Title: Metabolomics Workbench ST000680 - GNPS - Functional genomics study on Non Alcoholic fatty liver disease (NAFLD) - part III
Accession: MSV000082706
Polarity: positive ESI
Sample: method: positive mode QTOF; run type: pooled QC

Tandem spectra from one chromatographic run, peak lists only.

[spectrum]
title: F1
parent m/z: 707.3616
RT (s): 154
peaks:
71.0607 0.20
581.2384 0.05
637.2975 0.02
637.3203 0.05
638.3016 0.02
656.7933 0.04
656.8090 0.02
659.2950 0.10
690.4811 0.01
705.1055 0.02
707.3579 1.00

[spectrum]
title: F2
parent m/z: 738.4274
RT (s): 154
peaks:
102.0908 0.12
102.1279 0.39
525.1752 0.06
581.2411 0.33
637.3041 1.00

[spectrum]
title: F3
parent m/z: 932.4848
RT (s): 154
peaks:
581.2429 0.11
637.3065 1.00
654.3328 0.49
932.4930 0.12

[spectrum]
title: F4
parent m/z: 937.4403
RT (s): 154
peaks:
301.1389 0.41
583.3859 0.11
584.3861 0.05
637.3061 0.16
638.3111 0.08
654.3250 0.07
655.3442 0.06
659.2859 0.99
937.4408 1.00

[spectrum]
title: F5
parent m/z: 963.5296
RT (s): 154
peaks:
326.3080 0.18
327.1546 0.02
327.2224 0.10
327.2909 0.01
327.3093 0.10
581.2308 0.04
581.2556 0.01
637.3028 0.12
638.3141 0.04
654.3399 0.02
659.2560 0.01
659.2778 0.15
659.2962 0.09
901.3629 0.02
963.5311 1.00

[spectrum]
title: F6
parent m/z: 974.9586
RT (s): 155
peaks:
581.2394 0.16
637.3043 1.00
638.3067 0.21
639.3060 0.09
654.3310 0.21
659.2860 0.69
660.2918 0.04
966.4463 0.05
974.9590 0.71

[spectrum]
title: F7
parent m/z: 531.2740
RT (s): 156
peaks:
119.0857 0.39
133.0646 0.08
235.1449 0.02
243.1008 0.02
263.1273 0.07
307.1177 0.04
397.2023 0.11
411.1806 0.08
531.2746 1.00

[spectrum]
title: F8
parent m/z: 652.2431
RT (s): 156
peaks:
579.2132 0.11
579.2426 0.08
635.2910 1.00
637.2991 0.06
637.3165 0.05
644.2998 0.06

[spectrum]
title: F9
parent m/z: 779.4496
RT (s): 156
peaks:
143.1172 0.24
143.1536 0.96
581.2345 0.19
637.3004 0.09
659.2681 0.22
659.3007 0.30
660.2925 0.14
719.2957 1.00
720.2914 0.06
737.3162 0.24
738.2274 0.10
738.2682 0.09

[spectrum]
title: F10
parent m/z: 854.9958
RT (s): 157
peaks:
581.2443 0.11
582.2476 0.07
637.3040 1.00
638.3119 0.49
654.3348 0.41
654.8277 0.13
655.3409 0.22
735.2784 0.04
855.0044 0.08

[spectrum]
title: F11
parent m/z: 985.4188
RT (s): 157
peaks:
348.2953 0.04
637.2989 0.07
638.3039 0.09
638.3447 0.04
655.3365 0.07
659.2890 0.73
660.2781 0.03
675.2603 0.76
985.4214 1.00

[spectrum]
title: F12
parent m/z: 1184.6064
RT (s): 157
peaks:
397.2004 0.06
531.2736 1.00
548.2985 0.12
637.3069 0.05
1184.5984 0.47

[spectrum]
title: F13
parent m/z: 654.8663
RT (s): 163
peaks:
337.0244 0.06
393.0868 0.05
525.1810 0.17
581.2432 0.57
582.2475 0.15
637.3057 1.00
638.3105 0.49

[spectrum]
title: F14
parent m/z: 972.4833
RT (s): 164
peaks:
581.2405 0.15
637.3049 1.00
638.3073 0.05
654.3318 0.29
972.4787 0.27

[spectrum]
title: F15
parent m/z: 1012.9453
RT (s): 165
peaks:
376.3183 1.00
637.3165 0.22
654.3199 0.07
659.2910 0.19
950.9503 0.06
952.5287 0.16
974.4314 0.12
1012.9507 0.06

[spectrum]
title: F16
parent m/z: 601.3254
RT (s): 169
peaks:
71.0610 0.30
219.1750 0.07
321.2372 0.02
416.2511 0.05
447.1758 0.03
472.2302 0.08
505.2190 0.03
533.2567 0.02
584.4092 0.02
601.3217 1.00

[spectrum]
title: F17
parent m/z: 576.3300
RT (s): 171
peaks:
119.0861 0.23
133.0654 0.07
263.1273 0.09
280.1605 0.06
397.2041 0.12
411.1762 0.04
531.2749 1.00
576.3315 0.73

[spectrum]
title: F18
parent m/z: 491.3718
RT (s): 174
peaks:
59.0666 0.03
177.1115 0.03
321.1972 0.10
370.7274 0.04
474.2617 0.10
474.3087 0.22
474.3398 0.10
482.8385 0.10
482.8612 0.39
491.3785 1.00

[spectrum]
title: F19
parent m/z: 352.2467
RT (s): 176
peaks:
74.0975 1.00
335.2915 0.56

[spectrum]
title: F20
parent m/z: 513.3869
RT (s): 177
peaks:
59.0637 0.47
85.1029 0.15
133.0850 0.54
156.9673 0.14
235.1532 0.17
293.1963 0.38
313.3087 0.49
321.1949 0.50
328.2220 0.20
439.2015 0.12
453.1864 1.00
453.2060 0.57
453.2287 0.35
455.2820 0.24
477.2298 0.24
477.2479 0.48
478.0364 0.12
504.8714 0.68

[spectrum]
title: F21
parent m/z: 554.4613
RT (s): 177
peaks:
207.0313 0.09
223.0630 0.24
266.9996 0.17
281.0505 0.22
297.0824 0.05
355.0687 0.68
371.1006 1.00
445.1208 0.04
519.1348 0.06
537.1503 0.10
537.4376 0.13
554.4592 0.29

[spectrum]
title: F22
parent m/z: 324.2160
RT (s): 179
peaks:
139.0488 0.04
149.0203 0.34
205.0892 0.20
271.2452 0.05
279.1001 0.02
279.1482 0.12
279.1575 0.26
279.1711 0.04
289.1612 0.10
289.2450 0.05
306.2316 0.07
307.1041 0.03
307.2636 0.05
324.2204 1.00

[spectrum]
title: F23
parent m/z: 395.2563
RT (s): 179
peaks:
59.0616 0.02
88.1140 0.01
117.1027 0.01
149.1296 0.02
195.1232 0.05
261.0452 0.01
321.2066 0.09
321.2227 0.01
335.1146 0.01
335.2108 0.01
377.3090 0.06
378.3075 0.06
395.2565 1.00

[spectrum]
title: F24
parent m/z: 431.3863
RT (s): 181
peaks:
59.0640 0.01
81.0729 0.02
95.0870 0.01
105.0686 0.01
107.0870 0.02
111.0780 0.01
147.1144 0.01
163.1495 0.02
173.1295 0.10
180.1701 0.01
198.1886 0.02
209.1497 0.02
209.1717 0.02
228.1949 0.10
244.1855 0.07
244.1982 0.03
386.3251 0.01
431.3842 1.00

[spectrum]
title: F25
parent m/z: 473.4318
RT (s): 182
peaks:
59.0629 0.05
88.1121 0.85
473.4307 1.00

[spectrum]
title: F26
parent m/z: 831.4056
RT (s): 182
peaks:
301.1411 0.17
553.2592 1.00
831.4041 0.35

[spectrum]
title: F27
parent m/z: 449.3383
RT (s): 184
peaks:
59.0629 0.41
386.3455 0.07
413.3363 0.08
414.3369 0.19
414.3638 0.05
431.3116 0.05
449.3339 1.00

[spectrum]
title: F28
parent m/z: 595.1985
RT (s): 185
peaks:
59.0617 0.37
317.1127 1.00
317.1366 0.08
488.0638 0.21
532.8209 0.44

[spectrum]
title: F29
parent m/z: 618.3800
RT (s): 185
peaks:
88.1123 0.50
161.1290 0.03
531.2851 0.06
618.3779 1.00

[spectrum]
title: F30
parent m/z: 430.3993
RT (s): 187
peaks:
57.0720 0.07
59.0588 0.09
59.0652 0.59
88.1116 0.58
195.1106 0.06
301.1461 0.08
311.2783 0.64
311.2957 0.38
341.3216 0.67
389.2202 0.17
389.3302 0.09
395.3325 0.09
413.3262 0.71
413.3405 0.29
413.3695 1.00

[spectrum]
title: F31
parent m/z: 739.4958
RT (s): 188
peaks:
102.1313 0.01
209.0806 0.01
219.1670 0.03
303.1616 0.01
367.2883 0.02
394.3410 0.01
395.2701 0.01
413.2648 0.02
461.3582 0.04
521.3311 0.03
737.1428 0.01
739.5016 1.00

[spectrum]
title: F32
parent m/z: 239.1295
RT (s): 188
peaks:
105.0365 0.38
155.0419 0.32
163.0737 1.00
170.0777 0.14
180.9830 0.20
197.0860 0.08
197.0959 0.10
197.1098 0.10
209.1000 0.29
221.1564 0.22

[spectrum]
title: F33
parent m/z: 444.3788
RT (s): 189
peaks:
59.0617 0.31
135.1150 0.02
158.9949 0.02
185.1153 0.03
309.2096 0.10
310.2150 0.28
323.2149 0.04
323.2328 0.06
324.2056 0.02
324.2290 0.12
384.2528 0.03
427.2376 0.02
427.3543 0.05
427.3820 0.02
444.3790 1.00

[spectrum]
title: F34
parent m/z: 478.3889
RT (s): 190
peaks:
88.1136 0.98
167.9921 0.14
215.1267 0.05
358.2745 0.07
418.2547 0.04
425.3842 0.05
442.1938 0.04
443.2554 0.07
461.2792 0.07
461.3899 0.04
478.3929 1.00

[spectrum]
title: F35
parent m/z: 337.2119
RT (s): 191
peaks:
59.0619 1.00
279.0928 0.05
337.2158 0.55

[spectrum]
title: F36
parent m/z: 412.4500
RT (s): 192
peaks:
59.0652 0.01
100.1119 0.01
116.1104 0.01
226.2619 0.02
244.2621 0.05
244.2748 0.01
299.1958 0.01
323.2289 0.02
329.1275 0.02
330.2383 0.01
330.2577 0.02
352.2105 0.01
352.3059 0.18
377.2495 0.01
395.2270 0.01
395.3519 0.06
395.3926 0.02
412.4526 1.00

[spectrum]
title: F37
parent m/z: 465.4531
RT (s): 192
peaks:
184.1755 0.01
322.3103 0.17
323.2274 0.16
364.2581 0.01
383.2493 0.03
405.2299 0.14
424.2633 0.01
430.2663 0.02
448.4242 0.05
465.4543 1.00

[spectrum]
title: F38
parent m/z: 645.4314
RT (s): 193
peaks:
301.1409 1.00
367.2807 0.15
585.3739 0.06
585.4097 0.04

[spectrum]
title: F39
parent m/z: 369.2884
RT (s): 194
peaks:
324.3254 0.15
369.2861 1.00

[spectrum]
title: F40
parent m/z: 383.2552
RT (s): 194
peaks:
301.1385 0.06
323.2250 1.00
341.2375 0.04
383.2542 0.62

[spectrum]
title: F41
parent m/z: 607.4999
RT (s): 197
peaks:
301.1411 0.90
323.2255 0.99
329.2426 0.62
607.4981 1.00

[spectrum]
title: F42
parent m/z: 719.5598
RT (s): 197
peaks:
184.0712 0.09
301.1414 0.05
329.2447 0.20
413.2654 1.00
601.3758 0.06
604.5374 0.06
659.2870 0.86
661.2534 0.06
661.2784 0.04
675.4917 0.08
701.4661 0.06
701.6285 0.05

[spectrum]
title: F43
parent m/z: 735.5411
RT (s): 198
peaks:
184.0693 0.40
221.1744 0.23
345.2154 0.27
362.3066 0.15
391.3237 0.16
392.2868 0.29
408.3059 0.63
429.2398 1.00
494.1928 0.57
550.2658 0.17
606.3244 0.35
606.3533 0.17
615.2833 0.17
675.4693 0.14
675.5280 0.39
717.5646 0.25
717.6249 0.24
718.4467 0.68

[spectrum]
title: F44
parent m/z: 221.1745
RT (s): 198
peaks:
59.0676 0.06
62.9830 0.13
79.0594 0.22
83.0028 0.22
98.9757 0.32
105.0710 0.17
115.0515 0.35
159.0378 0.20
161.0956 0.61
161.1128 0.72
161.1361 0.20
165.0955 0.10
168.0702 0.10
175.1075 0.21
193.1609 0.22
203.0754 0.57
221.1707 1.00

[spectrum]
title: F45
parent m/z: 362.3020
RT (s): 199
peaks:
71.0867 0.04
253.2527 0.21
271.2640 0.05
277.2138 0.06
295.2231 0.04
327.2490 0.12
327.2913 1.00
345.2624 0.11
345.3023 0.51
362.3059 0.57

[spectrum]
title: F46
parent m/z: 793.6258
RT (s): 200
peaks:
221.1769 0.11
250.1819 0.10
391.2829 0.09
408.2984 1.00
776.6030 0.04

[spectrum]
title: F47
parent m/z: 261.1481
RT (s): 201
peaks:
83.0837 0.24
98.9743 1.00
99.9785 0.26
133.0939 0.40
139.9998 0.10
140.9952 0.10
158.9944 0.33
159.9894 0.33
160.0340 0.22
244.1921 0.27

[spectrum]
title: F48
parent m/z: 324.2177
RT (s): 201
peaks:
98.9784 0.06
149.0219 1.00
205.0864 0.53
223.1295 0.05
279.1609 0.55
307.2396 0.11
307.2693 0.05

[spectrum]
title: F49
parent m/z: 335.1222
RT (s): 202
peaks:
57.0778 0.02
71.0900 0.02
81.0736 0.01
89.0604 0.01
108.0742 0.01
149.0221 0.07
223.0937 0.04
318.3036 0.08
318.3216 0.03
335.1237 1.00

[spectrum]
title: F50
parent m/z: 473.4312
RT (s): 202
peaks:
59.0621 0.57
88.1117 1.00
102.1238 0.05
195.0562 0.10
338.1778 0.19
338.2008 0.19
413.2638 0.93

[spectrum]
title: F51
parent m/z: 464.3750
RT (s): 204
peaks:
74.0980 0.36
125.0011 0.05
207.0357 0.18
223.0632 0.23
225.0481 0.04
341.0126 0.06
405.2311 0.16
423.3273 1.00
429.0924 0.18
447.0912 0.11
447.1186 0.06

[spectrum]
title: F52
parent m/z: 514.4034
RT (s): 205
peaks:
89.0644 0.07
133.0925 0.08
151.0500 0.05
171.0267 0.06
177.1151 0.03
195.0779 0.03
227.0938 0.06
301.1455 0.25
413.2697 0.26
432.2512 0.02
435.3938 0.02
441.3158 0.06
473.1329 0.17
479.4289 0.13
497.3846 0.09
497.3945 0.22
497.4328 0.07
514.3977 1.00

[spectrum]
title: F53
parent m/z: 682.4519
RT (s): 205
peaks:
119.0848 0.08
237.1603 0.14
337.0251 0.07
353.1843 0.09
531.2625 0.26
531.3002 0.09
581.3005 0.07
609.2592 0.19
637.2872 0.15
637.3189 0.18
637.3399 0.68
637.3663 0.10
647.4870 0.13
665.3098 0.08
665.3471 1.00
665.4523 0.10
665.4797 0.08
673.9856 0.08

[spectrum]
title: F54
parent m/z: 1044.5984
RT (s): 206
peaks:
391.2778 0.10
408.2937 0.24
637.3038 1.00
654.3339 0.73

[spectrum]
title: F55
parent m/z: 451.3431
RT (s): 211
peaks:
59.0634 0.28
60.0659 0.07
173.0788 0.05
391.0209 0.05
410.3485 0.01
451.3466 1.00

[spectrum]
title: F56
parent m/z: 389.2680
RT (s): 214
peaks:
69.0709 0.06
71.0875 0.04
101.0612 0.05
111.0438 0.09
111.1184 0.10
129.0547 0.23
129.1247 0.05
130.0573 0.12
147.0656 0.07
149.0217 1.00
167.0343 0.15
259.1935 0.05
260.2012 0.07
261.1510 0.05
279.1564 0.12
372.2263 0.05
372.3213 0.77
389.2700 0.86

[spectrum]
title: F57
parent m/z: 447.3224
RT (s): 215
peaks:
59.0618 0.25
59.0700 0.04
95.0868 0.03
184.0698 0.04
223.0662 0.08
324.9842 0.06
341.0117 0.18
343.0143 0.04
369.0261 0.04
387.2504 0.03
387.3149 0.04
406.3121 0.08
412.3706 0.13
429.0899 0.07
429.1037 0.08
429.3575 0.12
430.3804 0.07
447.3280 1.00

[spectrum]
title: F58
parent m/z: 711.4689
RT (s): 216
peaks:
59.0630 0.08
219.1738 0.76
413.2668 0.04
414.2724 0.04
638.3799 0.09
694.4485 0.12
694.5593 0.03
711.4681 1.00

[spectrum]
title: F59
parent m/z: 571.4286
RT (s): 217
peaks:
59.0613 0.01
89.0600 0.04
133.0860 0.05
177.1119 0.05
221.1386 0.02
341.3363 0.01
353.2098 0.02
413.2705 0.06
428.2705 0.02
436.7766 0.03
547.3196 0.01
547.3411 0.02
562.9192 0.28
569.6279 0.03
571.4305 1.00

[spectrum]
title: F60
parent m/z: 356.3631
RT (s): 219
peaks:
59.0627 0.76
88.1137 0.05
101.1115 0.06
161.0944 0.13
249.1902 0.23
298.3008 0.04
298.3113 0.08
298.3369 0.13
321.3148 0.17
338.3417 0.52
338.3594 0.09
339.3199 0.09
356.3666 1.00

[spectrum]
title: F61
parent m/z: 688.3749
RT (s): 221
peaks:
105.0695 0.05
149.0230 0.09
150.0229 0.06
167.0320 0.05
279.1615 0.09
280.1611 0.07
285.1707 0.05
391.2837 0.24
392.2859 0.19
393.2903 0.21
415.2433 0.04
431.2284 0.18
511.2599 0.06
549.2716 0.17
551.2859 0.41
671.3419 0.47
671.5076 0.05
688.3724 1.00

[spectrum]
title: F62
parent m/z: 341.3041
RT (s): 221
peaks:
77.0403 0.01
102.0953 0.03
102.1271 0.03
152.0571 0.05
153.0736 0.03
165.0632 0.02
165.0750 0.01
167.0803 0.02
215.0234 0.05
228.0804 0.08
229.0486 0.09
240.1439 0.07
247.0486 0.08
285.2888 0.06
301.1419 0.03
323.2426 0.05
341.3040 1.00

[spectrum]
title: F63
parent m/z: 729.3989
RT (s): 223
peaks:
59.0610 0.02
59.0657 0.01
219.1665 0.01
338.3423 0.03
339.1671 0.01
339.1970 0.01
420.2136 0.04
451.1886 0.01
476.2499 0.01
476.2747 0.07
476.2914 0.02
607.2517 0.01
638.3765 0.02
669.4464 0.02
712.4141 0.01
712.5967 0.01
729.4016 1.00

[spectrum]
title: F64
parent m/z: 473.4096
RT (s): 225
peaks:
59.0628 0.67
88.1065 0.05
88.1164 0.03
301.1493 0.26
413.2533 0.40
413.2759 0.49
414.2515 0.10
456.3267 0.07
473.4072 1.00

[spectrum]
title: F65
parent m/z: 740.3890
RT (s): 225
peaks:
88.1143 1.00
219.1724 0.93
336.3216 0.18
413.2897 0.20
414.2716 0.40
522.2550 0.15
723.4261 0.62

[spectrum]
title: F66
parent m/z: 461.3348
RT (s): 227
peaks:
59.0618 0.17
71.0607 0.50
133.0840 0.08
215.1876 0.05
365.3180 0.10
383.3242 0.05
387.1867 0.07
401.3419 0.59
402.3481 1.00
408.3741 0.06
415.2675 0.06
420.2042 0.06
420.3174 0.07
426.3279 0.08
426.3483 0.08
426.3770 0.13
444.3001 0.04
452.8504 0.36

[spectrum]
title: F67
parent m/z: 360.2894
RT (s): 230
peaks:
105.0333 0.19
105.0699 0.09
122.0949 0.06
123.0871 0.05
131.0840 0.07
133.1047 0.05
161.1327 0.05
163.0758 1.00
199.1495 0.05
214.9512 0.13
301.1412 0.48
302.1467 0.12
325.2207 0.06
325.2666 0.06
343.0932 0.06
343.1526 0.29
343.2520 0.05
343.2720 0.06

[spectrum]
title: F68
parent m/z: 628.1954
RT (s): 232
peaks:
207.0312 0.07
223.0632 0.24
266.9987 0.18
281.0513 0.18
297.0813 0.07
341.0179 0.16
355.0704 0.86
371.1016 1.00
429.0903 0.15
445.1189 0.29
593.1608 0.09
611.1697 0.07
628.1967 0.81

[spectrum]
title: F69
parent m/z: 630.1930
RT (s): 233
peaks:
223.0629 0.13
225.0621 0.07
267.0000 0.09
268.9975 0.07
281.0524 0.09
283.0483 0.09
343.0157 0.08
355.0708 0.27
356.0705 0.18
357.0688 0.44
371.1013 0.32
372.1019 0.21
373.0983 0.63
431.0890 0.10
445.1210 0.06
447.1201 0.21
595.1586 0.10
630.1937 1.00

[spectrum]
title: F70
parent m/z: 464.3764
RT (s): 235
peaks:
59.0663 0.05
74.0996 0.72
181.0605 0.09
391.2733 0.12
423.3208 1.00
429.3763 0.15
447.1095 0.06
447.2881 0.12
447.3286 0.13

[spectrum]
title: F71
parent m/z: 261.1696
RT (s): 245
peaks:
79.0601 0.06
98.9752 1.00
99.9760 0.10
99.9845 0.13
140.0019 0.16
141.0029 0.19
149.0217 0.63
158.9941 0.20
159.0337 0.28
160.0060 0.04
160.0347 0.14
200.0576 0.20
201.0286 0.11
201.0585 0.21
201.0970 0.05
220.0204 0.05
244.1218 0.10
244.1549 0.11

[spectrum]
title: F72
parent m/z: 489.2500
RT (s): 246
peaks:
99.0918 0.05
160.9897 0.07
169.0880 0.02
204.9808 0.18
265.0026 0.02
273.1164 0.07
317.1051 0.50
335.1225 0.04
377.1254 0.12
454.3643 0.03
472.3157 0.02
489.2539 1.00

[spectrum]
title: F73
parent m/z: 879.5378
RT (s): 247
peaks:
184.0697 0.01
317.1064 0.06
377.1236 0.02
489.2526 0.27
580.5314 0.01
711.2865 0.01
819.4806 0.01
823.4238 0.01
862.4972 0.01
879.5324 1.00

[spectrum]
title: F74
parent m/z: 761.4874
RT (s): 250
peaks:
179.1071 0.03
184.0716 0.02
219.1738 0.56
744.4579 0.09
761.4855 1.00
